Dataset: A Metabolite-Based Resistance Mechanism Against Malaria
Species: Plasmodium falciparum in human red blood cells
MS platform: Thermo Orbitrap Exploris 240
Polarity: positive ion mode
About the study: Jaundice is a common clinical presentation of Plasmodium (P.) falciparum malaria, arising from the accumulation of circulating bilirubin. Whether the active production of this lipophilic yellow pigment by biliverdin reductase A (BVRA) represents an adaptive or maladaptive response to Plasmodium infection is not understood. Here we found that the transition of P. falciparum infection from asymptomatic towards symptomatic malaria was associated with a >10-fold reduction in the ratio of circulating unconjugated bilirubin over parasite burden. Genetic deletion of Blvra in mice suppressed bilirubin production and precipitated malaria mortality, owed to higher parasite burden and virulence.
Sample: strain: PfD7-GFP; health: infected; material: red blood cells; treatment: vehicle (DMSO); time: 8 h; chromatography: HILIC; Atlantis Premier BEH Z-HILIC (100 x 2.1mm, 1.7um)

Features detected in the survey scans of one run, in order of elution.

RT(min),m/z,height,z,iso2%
1.60,617.2213,7.3e4,-,-
1.62,83.0601,3.0e5,-,-
1.62,686.1686,1.5e5,-,-
1.62,194.1171,1.3e5,-,-
1.62,146.1173,1.1e5,-,-
1.63,146.1537,1.3e5,-,-
1.65,217.1543,2.8e5,-,-
1.65,660.2123,1.2e5,-,-
1.66,121.0394,3.7e5,-,-
1.66,334.2218,2.1e5,-,-
1.66,223.1073,1.3e5,-,-
1.66,270.1907,7.3e4,-,-
1.66,556.4409,6.9e4,-,-
1.68,171.1488,2.4e5,-,-
1.68,302.2069,1.5e5,-,-
1.68,402.2327,1.0e5,-,-
1.68,183.0760,5.9e4,-,-
1.69,321.0621,1.8e5,-,-
1.69,337.0361,1.3e5,-,-
1.69,616.1236,8.5e4,-,-
1.69,344.1379,8.1e4,-,-
1.69,188.1641,6.9e4,-,-
1.71,102.1274,3.0e5,-,-
1.71,132.1016,3.0e5,-,-
1.71,835.2852,2.5e5,1,18
1.71,343.1177,1.3e5,-,-
1.71,145.0315,7.3e4,-,-
1.71,101.0707,5.9e4,-,-
1.72,176.0736,2.4e5,-,-
1.74,122.0962,1.0e5,-,-
1.74,68.2427,9.6e4,-,-
1.74,616.2357,6.4e4,-,-
1.75,184.9852,3.2e5,-,-
1.75,520.3313,6.5e4,-,-
1.75,254.1957,5.9e4,-,-
1.77,171.1488,3.2e5,-,-
1.77,616.2074,2.6e5,-,-
1.77,476.3058,9.6e4,-,-
1.77,68.6873,9.4e4,-,-
1.77,556.2619,8.5e4,-,-
